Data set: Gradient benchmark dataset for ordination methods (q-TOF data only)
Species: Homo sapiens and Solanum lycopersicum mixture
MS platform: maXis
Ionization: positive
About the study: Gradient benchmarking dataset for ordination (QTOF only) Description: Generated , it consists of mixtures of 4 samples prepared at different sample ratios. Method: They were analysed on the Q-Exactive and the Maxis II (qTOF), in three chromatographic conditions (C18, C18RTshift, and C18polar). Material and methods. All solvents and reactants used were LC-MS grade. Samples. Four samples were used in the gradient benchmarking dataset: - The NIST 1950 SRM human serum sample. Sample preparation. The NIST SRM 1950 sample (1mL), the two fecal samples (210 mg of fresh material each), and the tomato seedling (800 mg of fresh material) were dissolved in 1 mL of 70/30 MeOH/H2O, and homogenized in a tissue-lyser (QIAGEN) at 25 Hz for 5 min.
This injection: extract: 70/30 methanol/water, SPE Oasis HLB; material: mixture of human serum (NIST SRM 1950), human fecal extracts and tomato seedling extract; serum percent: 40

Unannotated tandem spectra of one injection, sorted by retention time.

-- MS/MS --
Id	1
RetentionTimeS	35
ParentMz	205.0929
89.0405[4.5%]
91.0513[14.8%]
105.0719[4.1%]
115.0524[28.0%]
116.0574[6.9%]
117.0562[11.8%]
117.0696[12.5%]
118.0637[100.0%]
119.0665[14.2%]
130.0640[12.6%]
132.0802[25.4%]
142.0629[20.6%]
143.0718[50.3%]
144.0788[41.4%]
146.0583[74.6%]
147.0658[10.5%]
159.0898[7.6%]
160.0733[5.8%]
170.0569[19.2%]
171.0654[6.1%]
178.0468[7.1%]
188.0679[7.9%]

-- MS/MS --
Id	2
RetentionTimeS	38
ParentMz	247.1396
115.0527[5.0%]
117.0658[4.5%]
118.0639[54.1%]
119.0693[4.7%]
142.0643[8.1%]
143.0731[18.9%]
144.0795[42.8%]
146.0588[100.0%]
147.0630[10.9%]
170.0597[12.4%]
188.0704[30.0%]
189.0751[4.9%]

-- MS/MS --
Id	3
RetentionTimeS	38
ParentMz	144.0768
77.0363[6.3%]
91.0525[24.5%]
113.0302[6.4%]
115.0519[100.0%]
116.0533[30.7%]
117.0382[11.1%]
117.0577[50.8%]
118.0688[15.1%]
126.0453[7.3%]
127.0502[14.3%]
128.0512[29.8%]
142.0620[16.7%]
144.0795[79.4%]

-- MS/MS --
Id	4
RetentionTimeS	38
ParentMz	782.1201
144.0798[100.0%]
145.0840[8.4%]
161.1062[10.6%]
622.0289[20.8%]

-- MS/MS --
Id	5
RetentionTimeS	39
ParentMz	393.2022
82.9567[17.1%]
136.0736[25.2%]
144.0789[29.8%]
149.0228[69.2%]
153.0152[46.8%]
160.9959[18.0%]
179.0319[17.4%]
219.0843[23.8%]
223.0587[100.0%]
224.0612[46.8%]
227.1171[20.9%]
247.0580[26.3%]
257.0864[22.0%]
305.1560[17.6%]
325.1521[17.1%]
333.1520[43.4%]
335.1745[37.2%]
347.1919[19.8%]
354.1984[18.5%]
355.2172[21.8%]
373.9593[28.5%]

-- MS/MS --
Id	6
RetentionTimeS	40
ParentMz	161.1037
90.0464[4.8%]
91.0544[7.7%]
103.0491[4.4%]
115.0525[37.6%]
116.0575[7.6%]
117.0657[28.7%]
118.0697[8.9%]
127.0529[6.7%]
128.0579[4.8%]
142.0637[4.5%]
143.0712[53.6%]
144.0793[100.0%]
145.0609[5.3%]
145.0839[11.5%]
155.0597[8.8%]

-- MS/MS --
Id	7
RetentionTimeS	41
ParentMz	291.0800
110.0329[6.0%]
115.9591[8.4%]
119.0501[7.0%]
123.0410[74.5%]
124.0422[10.3%]
125.0481[10.7%]
137.0538[5.4%]
139.0380[100.0%]
140.0439[14.4%]
147.0443[17.3%]
148.0443[5.3%]
154.0170[5.2%]
161.0593[18.1%]
162.0572[11.5%]
166.1610[5.6%]
179.0691[8.3%]
185.9825[6.2%]
207.0621[17.1%]

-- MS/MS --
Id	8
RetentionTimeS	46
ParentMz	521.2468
141.0660[38.8%]
163.0360[53.7%]
177.0563[100.0%]
178.0581[59.7%]
283.0709[39.3%]

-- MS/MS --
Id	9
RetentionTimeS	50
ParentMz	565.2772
107.0460[12.6%]
119.0461[3.7%]
120.0485[2.9%]
123.0416[5.2%]
124.0521[4.7%]
139.0368[10.7%]
145.0640[5.3%]
147.0426[18.8%]
148.0527[2.9%]
151.0421[4.3%]
167.0324[5.1%]
179.0312[5.7%]
189.0526[8.3%]
191.0316[2.9%]
231.0636[6.2%]
243.0752[3.1%]
249.0841[3.2%]
255.0651[9.8%]
256.0698[4.2%]
257.0456[4.9%]
257.0838[5.7%]
258.0548[3.5%]
267.0614[5.6%]
273.0782[10.8%]
285.0674[4.1%]
287.0566[10.2%]
288.0596[4.4%]
291.0841[6.9%]
296.1745[3.2%]
314.7792[3.0%]
335.1125[3.8%]
409.1002[3.7%]
565.2834[100.0%]

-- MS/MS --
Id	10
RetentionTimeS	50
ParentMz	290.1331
105.0316[27.8%]
106.0358[4.6%]
119.0485[6.0%]
150.0894[15.6%]
168.1012[100.0%]
169.1042[12.0%]
272.1266[4.4%]

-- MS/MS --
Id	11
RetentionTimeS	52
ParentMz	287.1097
105.0320[32.1%]
119.0462[9.4%]
122.0929[5.5%]
150.0900[15.3%]
168.1009[100.0%]
172.0841[11.1%]
173.1046[7.6%]
198.0648[4.2%]
216.0759[7.7%]
243.0853[18.4%]
244.1013[4.5%]
287.1138[7.3%]

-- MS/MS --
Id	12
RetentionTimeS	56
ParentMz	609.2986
159.0662[16.2%]
303.0517[100.0%]
337.2060[17.7%]
